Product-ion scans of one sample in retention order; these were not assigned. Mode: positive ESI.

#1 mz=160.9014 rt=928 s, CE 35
{59.6904, 95%}; {62.0871, 100%}; {66.3749, 91%}; {79.6722, 89%}

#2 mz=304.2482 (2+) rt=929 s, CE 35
{69.0703, 62%}; {111.1173, 100%}; {112.8960, 12%}; {114.8936, 4%}; {173.5129, 4%}; {173.5225, 4%}; {199.1700, 19%}

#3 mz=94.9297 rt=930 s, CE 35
{61.8983, 94%}; {66.6987, 93%}; {75.1792, 97%}; {78.9079, 100%}; {80.7966, 98%}

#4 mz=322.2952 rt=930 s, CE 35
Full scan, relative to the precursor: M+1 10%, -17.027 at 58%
{64.0506, 29%}; {64.0563, 27%}; {85.0377, 29%}; {88.0784, 28%}; {89.0599, 93%}; {112.8961, 71%}; {114.8934, 100%}; {137.9949, 35%}; {227.1993, 29%}

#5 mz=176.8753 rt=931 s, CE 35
{74.3212, 17%}; {87.5756, 18%}; {127.0067, 16%}; {173.5348, 55%}; {176.8759, 100%}

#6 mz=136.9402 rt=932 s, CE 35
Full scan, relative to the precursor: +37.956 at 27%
{55.9263, 21%}; {81.0704, 100%}; {95.0861, 33%}

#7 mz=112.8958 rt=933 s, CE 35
{92.0418, 79%}; {99.0341, 73%}; {112.8962, 100%}

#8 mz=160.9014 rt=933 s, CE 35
{67.0603, 53%}; {67.9278, 55%}; {81.0688, 46%}; {127.8598, 56%}; {160.9020, 100%}

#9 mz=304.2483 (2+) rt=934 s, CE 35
{69.0703, 62%}; {111.1174, 100%}; {112.8961, 12%}; {199.1695, 21%}; {507.5510, 4%}; {574.4172, 4%}

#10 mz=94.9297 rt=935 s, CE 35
{61.0346, 94%}; {65.0338, 100%}; {67.0341, 91%}

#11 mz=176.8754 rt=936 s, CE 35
{50.0852, 18%}; {52.2884, 15%}; {58.9067, 15%}; {73.4591, 15%}; {82.6372, 16%}; {104.2507, 15%}; {147.2857, 15%}; {170.4893, 15%}; {176.8760, 100%}

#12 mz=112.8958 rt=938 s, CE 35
{55.5023, 83%}; {69.4555, 100%}; {71.0142, 97%}; {100.3595, 91%}; {102.1693, 92%}; {102.5522, 79%}; {106.1895, 78%}

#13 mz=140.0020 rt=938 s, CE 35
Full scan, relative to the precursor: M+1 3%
{69.0338, 100%}; {113.8501, 24%}

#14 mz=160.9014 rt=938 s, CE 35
{98.9180, 81%}; {105.9994, 88%}; {134.9188, 93%}; {153.0412, 69%}; {160.9019, 100%}

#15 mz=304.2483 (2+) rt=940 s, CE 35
{55.0545, 4%}; {69.0703, 73%}; {71.0493, 4%}; {111.1173, 100%}; {112.8960, 11%}; {199.1699, 20%}; {497.9009, 4%}

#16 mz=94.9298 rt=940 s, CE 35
{52.6664, 99%}; {60.3236, 100%}

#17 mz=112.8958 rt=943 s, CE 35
{51.5719, 66%}; {55.4205, 76%}; {68.9759, 62%}; {72.5377, 73%}; {79.6748, 63%}; {82.1878, 64%}; {98.7234, 69%}; {112.8964, 100%}

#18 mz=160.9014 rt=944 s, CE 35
{54.3732, 62%}; {73.6328, 65%}; {78.4386, 64%}; {85.5975, 55%}; {91.1860, 63%}; {92.8617, 62%}; {98.5121, 64%}; {126.0439, 75%}; {141.3188, 62%}; {160.9021, 100%}

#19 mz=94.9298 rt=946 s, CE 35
{54.7269, 75%}; {55.2960, 79%}; {62.5336, 94%}; {69.0567, 79%}; {71.0353, 80%}; {72.3661, 79%}; {82.5905, 78%}; {83.2126, 81%}; {87.2746, 100%}

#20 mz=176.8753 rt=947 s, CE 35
{63.9741, 22%}; {85.0368, 26%}; {98.9758, 26%}; {140.1347, 21%}; {143.9829, 26%}; {144.1815, 21%}; {145.9535, 22%}; {176.8758, 100%}

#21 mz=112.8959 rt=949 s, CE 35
{50.8504, 91%}; {53.9079, 92%}; {54.1423, 81%}; {62.1694, 96%}; {66.5933, 94%}; {73.0907, 88%}; {73.7397, 96%}; {74.8153, 100%}; {78.6792, 79%}; {103.1976, 99%}

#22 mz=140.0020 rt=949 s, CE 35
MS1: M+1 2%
{69.0339, 100%}; {78.8898, 16%}; {115.0475, 16%}

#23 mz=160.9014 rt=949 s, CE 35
{52.0317, 58%}; {77.6833, 62%}; {104.1625, 59%}; {160.9021, 100%}

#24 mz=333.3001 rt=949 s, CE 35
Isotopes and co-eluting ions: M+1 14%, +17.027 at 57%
{50.9578, 55%}; {85.1017, 74%}; {99.0147, 55%}; {154.8310, 60%}; {176.8764, 100%}; {215.0984, 55%}; {235.1021, 62%}; {277.3073, 56%}; {292.8034, 54%}; {298.2714, 55%};
{330.7029, 57%}

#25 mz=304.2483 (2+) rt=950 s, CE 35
{55.0544, 4%}; {69.0703, 66%}; {111.1173, 100%}; {112.8963, 8%}; {173.5345, 13%}; {199.1702, 21%}; {309.3798, 4%}; {494.6117, 5%}

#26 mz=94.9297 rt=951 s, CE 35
{55.6367, 96%}; {63.6044, 97%}; {64.5223, 100%}; {80.8325, 88%}; {82.3063, 84%}; {85.9233, 92%}; {86.0632, 91%}; {89.5556, 92%}

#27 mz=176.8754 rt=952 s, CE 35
{53.9361, 21%}; {57.0538, 19%}; {64.0365, 17%}; {64.0524, 24%}; {176.8760, 100%}

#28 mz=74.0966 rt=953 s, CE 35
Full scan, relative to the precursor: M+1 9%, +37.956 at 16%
{74.0969, 100%}

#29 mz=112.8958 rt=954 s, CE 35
{52.5530, 76%}; {61.5676, 69%}; {64.1418, 78%}; {75.9538, 75%}; {112.8962, 100%}

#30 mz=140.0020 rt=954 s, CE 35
{52.6557, 18%}; {54.5650, 17%}; {61.2672, 17%}; {69.0338, 100%}; {87.3549, 18%}

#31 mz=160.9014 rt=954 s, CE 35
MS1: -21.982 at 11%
{52.6338, 67%}; {54.5676, 71%}; {59.5463, 68%}; {62.8530, 69%}; {62.8548, 66%}; {68.5989, 75%}; {120.0326, 63%}; {123.5555, 65%}; {150.1592, 71%}; {156.7868, 63%};
{160.9019, 100%}

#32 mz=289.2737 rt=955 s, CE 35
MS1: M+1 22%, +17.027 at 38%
{56.9403, 55%}; {57.0702, 100%}; {59.0495, 74%}; {104.1048, 51%}; {107.1111, 49%}; {149.1149, 59%}; {149.9850, 63%}; {149.9916, 88%}; {189.0592, 48%}

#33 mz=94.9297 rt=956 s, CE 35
{56.2682, 99%}; {62.4664, 86%}; {67.9934, 83%}; {82.3238, 100%}

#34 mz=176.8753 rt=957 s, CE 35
{70.0815, 16%}; {76.9052, 16%}; {132.1021, 16%}; {176.8760, 100%}

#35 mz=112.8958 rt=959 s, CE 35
{50.6137, 92%}; {64.1234, 100%}; {74.9808, 89%}

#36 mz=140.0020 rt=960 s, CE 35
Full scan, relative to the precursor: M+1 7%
{58.9153, 27%}; {67.9438, 26%}; {69.0338, 100%}

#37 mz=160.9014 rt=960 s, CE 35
{50.6614, 52%}; {52.2238, 51%}; {57.3659, 51%}; {71.5517, 64%}; {84.1187, 51%}; {91.9373, 57%}; {96.2020, 54%}; {116.2155, 60%}; {160.9018, 100%}

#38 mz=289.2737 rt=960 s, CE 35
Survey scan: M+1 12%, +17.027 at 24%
{50.9279, 41%}; {57.0701, 67%}; {59.0494, 64%}; {94.9299, 100%}; {114.8932, 42%}; {149.9760, 57%}; {149.9833, 63%}; {149.9973, 57%}; {152.9028, 47%}; {185.8742, 41%};
{216.0750, 40%}

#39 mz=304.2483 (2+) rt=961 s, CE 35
{55.0545, 4%}; {69.0703, 63%}; {111.1173, 100%}; {112.8961, 6%}; {114.8935, 4%}; {199.1700, 22%}

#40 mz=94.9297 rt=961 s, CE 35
{54.5199, 69%}; {62.4699, 73%}; {74.6967, 85%}; {78.3473, 73%}; {78.4308, 74%}; {89.3213, 100%}

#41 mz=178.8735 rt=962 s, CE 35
{86.9550, 47%}; {149.9798, 74%}; {149.9942, 100%}; {150.0007, 70%}; {178.8738, 72%}

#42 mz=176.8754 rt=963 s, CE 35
{50.3407, 21%}; {52.3457, 23%}; {61.2643, 19%}; {66.4167, 19%}; {75.1562, 19%}; {75.8636, 18%}; {91.1010, 20%}; {103.0546, 19%}; {146.3216, 18%}; {149.2655, 21%};
{173.5476, 56%}; {176.8760, 100%}

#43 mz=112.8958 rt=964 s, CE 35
{79.8986, 100%}

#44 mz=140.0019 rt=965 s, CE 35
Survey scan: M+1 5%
{65.7532, 23%}; {69.0337, 100%}; {74.6226, 28%}; {76.6620, 28%}; {81.3025, 24%}; {88.6967, 28%}; {93.5410, 23%}; {96.3331, 27%}; {135.1606, 27%}

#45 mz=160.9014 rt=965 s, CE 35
{50.6527, 52%}; {62.2423, 47%}; {71.5383, 48%}; {105.2578, 56%}; {107.1486, 50%}; {120.1399, 56%}; {121.0253, 53%}; {157.4855, 48%}; {160.9019, 100%}

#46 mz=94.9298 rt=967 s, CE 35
{50.0097, 90%}; {53.5174, 79%}; {64.8907, 76%}; {79.7098, 100%}; {87.5050, 81%}

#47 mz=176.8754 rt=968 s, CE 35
{67.3884, 21%}; {72.3700, 18%}; {80.4306, 19%}; {85.7252, 24%}; {98.5335, 21%}; {98.9756, 25%}; {111.6254, 23%}; {144.8253, 20%}; {176.8758, 100%}

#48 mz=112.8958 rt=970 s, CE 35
{55.2215, 59%}; {56.1474, 53%}; {64.3154, 60%}; {64.8441, 68%}; {66.8941, 58%}; {73.4243, 58%}; {112.8961, 100%}

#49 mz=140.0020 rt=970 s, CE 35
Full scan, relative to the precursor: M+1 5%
{57.8940, 29%}; {66.4048, 26%}; {69.0337, 100%}; {79.1869, 28%}; {87.2334, 29%}; {92.4279, 26%}; {103.6813, 26%}

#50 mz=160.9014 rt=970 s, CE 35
{73.0941, 65%}; {103.8056, 69%}; {107.1889, 70%}; {153.2215, 79%}; {160.9023, 100%}

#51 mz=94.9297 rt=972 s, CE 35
{50.0643, 82%}; {52.9007, 84%}; {89.6694, 100%}

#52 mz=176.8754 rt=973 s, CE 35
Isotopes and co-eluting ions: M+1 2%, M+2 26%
{54.0652, 20%}; {81.8878, 20%}; {107.9332, 20%}; {109.0425, 19%}; {176.8757, 100%}

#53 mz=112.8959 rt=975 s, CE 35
{54.0151, 98%}; {55.0479, 87%}; {62.0814, 100%}; {76.8845, 96%}; {78.8989, 97%}

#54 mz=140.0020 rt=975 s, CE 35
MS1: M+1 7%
{69.0339, 100%}; {126.1390, 18%}

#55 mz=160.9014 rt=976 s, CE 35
{62.9804, 65%}; {114.9963, 75%}; {143.8771, 72%}; {160.9016, 100%}

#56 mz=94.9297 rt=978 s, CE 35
{61.9265, 75%}; {82.0517, 100%}; {91.0341, 81%}

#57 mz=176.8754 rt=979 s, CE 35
{60.6575, 22%}; {72.2625, 19%}; {74.2926, 17%}; {79.9576, 19%}; {83.8251, 17%}; {105.3865, 19%}; {105.8281, 20%}; {126.5255, 21%}; {141.8112, 22%}; {173.5187, 23%};
{173.5305, 58%}; {173.5502, 58%}; {176.8763, 100%}

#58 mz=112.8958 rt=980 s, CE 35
{53.0018, 92%}; {61.0344, 84%}; {70.9127, 100%}

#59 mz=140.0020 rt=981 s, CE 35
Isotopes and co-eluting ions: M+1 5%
{69.0337, 100%}; {119.1555, 27%}; {131.0314, 25%}

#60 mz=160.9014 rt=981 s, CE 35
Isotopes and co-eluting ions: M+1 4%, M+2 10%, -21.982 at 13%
{73.1812, 82%}; {74.5826, 86%}; {100.6760, 69%}; {103.8209, 78%}; {106.3089, 70%}; {109.5165, 77%}; {111.8308, 71%}; {124.8872, 72%}; {154.1875, 73%}; {160.9020, 100%}

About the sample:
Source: Vibrio cholerae
MS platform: Thermo Fusion Orbitrap
This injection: method: hilic pos; strain: N16961 background; material: bacterial cells; factor: mutanat; sample source: Bacterial origin
Study: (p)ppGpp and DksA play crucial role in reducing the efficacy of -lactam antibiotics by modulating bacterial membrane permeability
